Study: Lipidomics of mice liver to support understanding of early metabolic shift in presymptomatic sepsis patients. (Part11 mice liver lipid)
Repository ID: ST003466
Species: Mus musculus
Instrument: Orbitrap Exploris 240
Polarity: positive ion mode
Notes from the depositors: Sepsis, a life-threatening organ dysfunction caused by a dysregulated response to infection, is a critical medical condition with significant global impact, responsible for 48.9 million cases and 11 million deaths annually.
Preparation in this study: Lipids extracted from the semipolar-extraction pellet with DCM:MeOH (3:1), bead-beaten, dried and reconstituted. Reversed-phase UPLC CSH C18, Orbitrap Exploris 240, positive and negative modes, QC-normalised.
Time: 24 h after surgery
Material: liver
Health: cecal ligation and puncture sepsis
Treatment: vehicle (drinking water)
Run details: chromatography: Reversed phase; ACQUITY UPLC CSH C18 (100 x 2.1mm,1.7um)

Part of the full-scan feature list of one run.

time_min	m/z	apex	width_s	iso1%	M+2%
15.82	865.668	7.2e5	5	56	21
15.83	970.786	1.4e6	5	64	-
15.83	972.799	1.2e6	5	63	-
15.83	986.817	8.1e5	4	70	-
15.83	975.742	7.5e5	4	76	34
15.83	991.715	7.2e5	5	74	29
15.83	1026.849	4.0e5	5	78	45
15.83	886.786	3.8e5	6	68	33
15.83	998.816	3.1e5	5	70	-
15.83	1012.833	2.5e5	4	73	45
15.84	900.800	9.9e5	6	62	22
15.84	874.783	1.6e5	9	-	-
15.84	1143.371	1.3e5	3	88	-
15.85	1276.353	2.4e5	3	121	-
15.86	912.801	1.2e6	7	59	21
15.86	819.726	1.9e5	11	-	-
15.86	1043.273	1.2e5	7	-	-
15.87	989.283	1.4e6	3	183	-
15.87	911.784	1.5e5	5	-	-
15.89	798.593	2.1e5	8	-	-
15.89	882.754	1.9e5	6	-	-
15.89	754.692	1.7e5	11	-	-
15.89	966.844	1.4e5	5	-	-
15.90	721.553	1.3e6	10	45	16
15.90	774.565	2.2e5	22	-	-
15.90	695.021	1.7e5	5	-	-
15.90	543.340	1.7e5	12	-	-
15.90	811.602	1.5e5	9	-	-
15.90	587.366	1.3e5	22	-	-
15.90	835.614	1.3e5	4	-	-
15.90	596.223	1.3e5	9	-	-
15.91	683.600	1.2e6	9	53	15
15.91	726.643	2.9e5	7	65	-
15.91	803.590	2.4e5	5	-	-
15.91	908.770	2.2e5	4	60	-
15.91	720.874	1.8e5	19	-	-
15.91	740.554	1.6e5	9	-	-
15.91	682.513	1.3e5	17	-	-
15.91	609.381	1.2e5	13	-	-
15.92	988.833	1.2e6	5	79	-
15.92	974.816	1.1e6	5	59	-
15.92	961.799	3.0e5	4	-	-
15.92	741.653	2.4e5	11	-	-
15.92	356.909	1.8e5	68	-	-
15.92	869.147	1.6e5	9	-	-
15.92	994.732	1.6e5	6	-	-
15.92	770.707	1.5e5	15	62	-
15.92	636.479	1.5e5	9	-	-
15.92	757.648	1.3e5	6	-	-
15.92	227.449	1.3e5	6	-	-
15.94	495.428	1.9e5	3	-	-
15.94	660.489	1.9e5	14	-	-
15.94	780.709	1.8e5	7	-	-
15.94	753.061	1.6e5	15	93	-
15.94	426.343	1.6e5	113	-	-
15.94	368.425	1.6e5	45	-	-
15.94	762.561	1.5e5	8	-	-
15.94	730.536	1.4e5	9	-	-
15.94	354.285	1.2e5	61	-	-
15.95	806.722	1.6e5	7	-	-
15.96	832.739	1.6e5	6	-	-
15.97	863.769	1.6e5	3	99	-
15.98	915.820	1.3e5	4	-	-
15.99	1026.293	1.0e6	3	184	-
15.99	858.755	5.0e5	5	66	25
15.99	863.710	3.3e5	5	49	21
15.99	879.685	2.1e5	3	72	-
16.00	889.725	2.4e5	5	63	-
16.01	884.769	4.4e5	5	62	-
16.01	996.801	1.9e5	4	84	-
16.01	905.697	1.6e5	3	-	-
16.04	798.592	2.1e5	9	-	-
16.04	1350.371	1.6e5	3	124	-
16.04	217.105	1.3e5	9	-	-
16.04	1001.757	1.3e5	3	-	-
16.05	824.769	3.6e5	5	-	-
16.05	743.544	2.2e5	4	-	-
16.05	991.851	1.8e5	8	59	-
16.05	795.726	1.6e5	7	-	-
16.05	789.637	1.5e5	7	-	-
16.05	739.886	1.4e5	20	152	-
16.06	950.816	1.4e6	4	66	-
16.06	768.708	5.7e5	8	45	-
16.06	937.797	3.8e5	4	-	-
16.06	658.510	1.8e5	26	-	-
16.06	840.123	1.7e5	5	-	-
16.06	1006.872	1.4e5	7	-	-
16.06	759.900	1.3e5	10	-	-
16.07	934.786	2.3e5	7	76	-
16.07	810.753	1.7e5	14	-	-
16.07	694.520	1.5e5	7	-	-
16.07	998.817	1.4e5	7	-	-
16.07	749.547	1.3e5	7	-	-
16.08	794.723	3.1e5	9	-	-
16.08	825.772	2.7e5	8	-	-
16.08	955.710	1.8e5	7	71	-
16.09	820.739	6.6e5	7	54	25
16.09	825.694	4.1e5	5	55	-
16.09	862.785	2.1e5	5	51	-
16.09	841.668	1.9e5	5	62	-
